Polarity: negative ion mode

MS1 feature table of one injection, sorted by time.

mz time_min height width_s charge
788.558 18.02 2.5e1 6 -
182.896 18.02 2.4e1 6 -
146.884 18.02 2.0e1 9 -
336.860 18.02 1.9e1 5 -
280.770 18.02 1.6e1 5 -
517.700 18.02 1.3e1 4 -
576.705 18.02 1.2e1 5 -
469.774 18.03 3.7e1 15 -
420.793 18.03 2.9e1 5 -
593.647 18.03 1.4e1 4 -
738.565 18.03 1.1e1 4 -
568.706 18.04 2.3e1 4 -
550.649 18.04 1.8e1 5 -
352.763 18.04 1.3e1 5 -
415.747 18.04 1.2e1 4 -
331.794 18.04 1.1e1 4 -
118.939 18.04 8.1e0 3 -
424.790 18.04 2.9e1 5 -
537.709 18.04 2.5e1 4 -
580.668 18.04 2.1e1 6 -
101.939 18.04 1.4e1 11 -
308.851 18.04 1.4e1 7 -
218.863 18.05 4.7e1 5 -
453.778 18.05 3.9e1 14 -
379.782 18.05 3.6e1 11 -
804.560 18.05 1.7e1 6 -
435.721 18.05 1.7e1 3 -
535.713 18.05 1.4e1 8 -
128.931 18.05 7.8e0 8 -
136.910 18.06 5.2e1 7 -
352.854 18.06 4.4e1 4 -
145.929 18.06 4.0e1 10 -
847.542 18.06 8.1e0 7 -
433.709 18.06 6.8e0 4 -
297.827 18.08 3.7e1 3 -
336.854 18.08 3.4e1 8 -
654.646 18.08 2.5e1 2 -
659.625 18.08 1.3e1 5 -
100.952 18.08 1.2e1 8 -
642.633 18.09 2.2e1 6 -
673.621 18.09 1.6e1 3 -
145.874 18.09 1.2e1 7 -
218.867 18.10 4.9e1 11 -
145.932 18.10 3.1e1 10 -
492.718 18.10 1.7e1 5 -
254.829 18.10 1.2e1 5 -
794.518 18.10 1.1e1 5 -
512.726 18.10 1.0e1 4 -
338.846 18.10 8.8e0 2 -
684.664 18.10 6.1e0 3 -
685.635 18.10 8.1e0 7 -
101.937 18.11 1.6e1 4 -
656.688 18.11 1.3e1 4 -
130.887 18.11 1.3e1 3 -
132.870 18.11 1.0e1 5 -
174.877 18.12 4.3e1 4 -
206.971 18.12 9.1e0 4 -
297.820 18.13 2.6e1 4 -
671.636 18.13 1.7e1 8 -
732.557 18.13 9.8e0 3 -
170.828 18.13 5.1e0 4 -
252.822 18.14 1.0e1 4 -
457.772 18.15 1.1e1 5 -
116.924 18.15 2.0e1 5 -
334.786 18.16 3.4e1 3 -
150.908 18.16 1.2e1 7 -
424.794 18.17 2.5e1 5 -
531.684 18.17 8.1e0 4 -
208.835 18.17 8.1e0 4 -
144.941 18.17 7.5e0 4 -
135.900 18.18 8.1e0 4 -
418.788 18.18 7.7e0 4 -
219.870 18.19 1.0e1 3 -
160.889 18.20 9.7e0 8 -
152.893 18.21 3.4e1 8 -
221.831 18.21 7.1e0 2 -
324.764 18.21 6.1e0 7 -
352.849 18.21 2.3e1 7 -
171.880 18.21 8.1e0 7 -
465.772 18.21 7.4e0 5 -
658.623 18.22 1.2e1 4 -
132.865 18.23 1.0e1 4 -
455.791 18.23 6.1e0 4 -
268.816 18.23 5.1e0 4 -
172.865 18.24 1.2e1 5 -
646.659 18.24 5.1e0 5 -
716.596 18.25 9.1e0 6 -
115.915 18.25 3.9e0 5 -
307.850 18.26 5.1e1 9 -
436.725 18.26 1.0e1 4 -
370.763 18.26 5.1e0 4 -
217.861 18.27 4.4e1 4 -
496.714 18.27 1.5e1 3 -
525.714 18.27 1.3e1 6 -
613.640 18.27 1.0e1 3 -
554.689 18.27 5.2e0 5 -
350.840 18.28 6.1e0 3 -
365.791 18.28 6.1e0 5 -
564.678 18.28 5.5e0 3 -
254.835 18.28 5.1e0 6 -
206.968 18.29 1.1e1 5 -
290.790 18.30 1.3e1 6 -
180.901 18.31 1.1e1 9 -
743.556 18.31 4.1e0 4 -
150.910 18.32 7.7e0 5 -
218.870 18.32 2.7e1 5 -
183.010 18.33 2.5e1 7 -
152.899 18.33 2.3e1 7 -
103.918 18.33 1.4e1 2 -
160.892 18.34 1.2e1 4 -
335.789 18.34 1.1e1 5 -
262.854 18.35 2.9e1 8 -
261.872 18.36 9.1e0 3 -
190.929 18.37 4.7e1 4 -
638.631 18.37 5.1e0 4 -
174.878 18.37 2.1e1 6 -
453.788 18.37 1.6e1 4 -
758.516 18.37 4.1e0 5 -
103.920 18.39 1.9e1 7 -
217.860 18.40 2.9e1 9 -
391.783 18.40 5.1e0 3 -
143.892 18.40 3.0e0 6 -
129.878 18.41 1.2e1 4 -
697.615 18.41 6.1e0 4 -
148.889 18.41 4.1e0 2 -
116.930 18.42 1.4e1 6 -
174.956 18.42 7.1e0 4 -
626.635 18.43 5.1e0 5 -
453.783 18.43 1.8e1 2 -
263.868 18.44 3.2e1 11 -
570.706 18.44 1.1e1 5 -
461.706 18.44 4.1e0 3 -
641.652 18.44 3.5e0 5 -
143.938 18.44 3.0e0 3 -
173.868 18.45 3.3e1 4 -
206.974 18.45 1.4e1 5 -
100.934 18.45 9.1e0 3 -
644.675 18.45 6.1e0 4 -
115.921 18.46 6.1e0 4 -
572.691 18.46 5.1e0 5 -
183.014 18.47 1.8e1 5 -
614.655 18.47 7.1e0 4 -
416.793 18.47 3.0e0 6 -
186.867 18.47 3.0e0 4 -
308.880 18.47 2.0e0 5 -
190.926 18.48 3.1e1 9 -
118.995 18.48 5.7e0 5 -
414.748 18.48 4.1e0 5 -
508.713 18.48 4.1e0 5 -
338.754 18.48 3.0e0 6 -
171.876 18.49 8.4e0 8 -
521.732 18.50 5.1e0 4 -
588.702 18.50 3.0e0 4 -
178.976 18.51 1.1e1 5 -
100.957 18.51 5.6e0 4 -
161.887 18.52 5.7e0 5 -
136.870 18.52 5.1e0 3 -
480.715 18.52 3.0e0 5 -
118.938 18.53 2.0e0 5 -
152.898 18.54 1.4e1 3 -
160.893 18.54 1.1e1 8 -
164.892 18.54 6.1e0 7 -
173.871 18.54 2.9e1 7 -
135.895 18.55 3.0e0 6 -
369.744 18.56 2.0e0 3 -
146.941 18.57 2.8e1 5 -
174.879 18.57 1.7e1 6 -
145.933 18.57 1.5e1 4 -
129.884 18.57 9.9e0 4 -
206.915 18.57 5.1e0 5 -
253.842 18.57 5.1e0 3 -
134.983 18.58 1.2e1 10 -
178.981 18.58 1.0e1 3 -
423.771 18.58 2.0e0 6 -
218.865 18.59 1.5e1 11 -
105.934 18.59 8.1e0 7 -
114.949 18.59 7.1e0 4 -
101.939 18.59 4.6e0 3 -
716.634 18.59 3.0e0 3 -
342.792 18.59 8.5e0 4 -
116.923 18.61 1.2e1 4 -
180.912 18.61 5.1e0 4 -
188.895 18.61 2.0e0 5 -
103.922 18.62 1.7e1 7 -
387.799 18.62 4.1e0 5 -
146.937 18.63 2.9e1 18 -
183.015 18.63 2.2e1 7 -
303.789 18.63 2.0e0 5 -
190.925 18.64 2.7e1 7 -
136.870 18.64 5.1e0 4 -
362.804 18.64 4.3e0 4 -
623.631 18.64 3.0e0 3 -
178.976 18.65 6.1e0 2 -
433.755 18.65 4.1e0 4 -
611.133 18.65 3.0e0 3 -
307.853 18.65 2.4e1 4 -
263.865 18.65 1.7e1 3 -
151.894 18.65 3.0e0 3 -
132.868 18.66 9.1e0 4 -
453.756 18.66 6.1e0 5 -
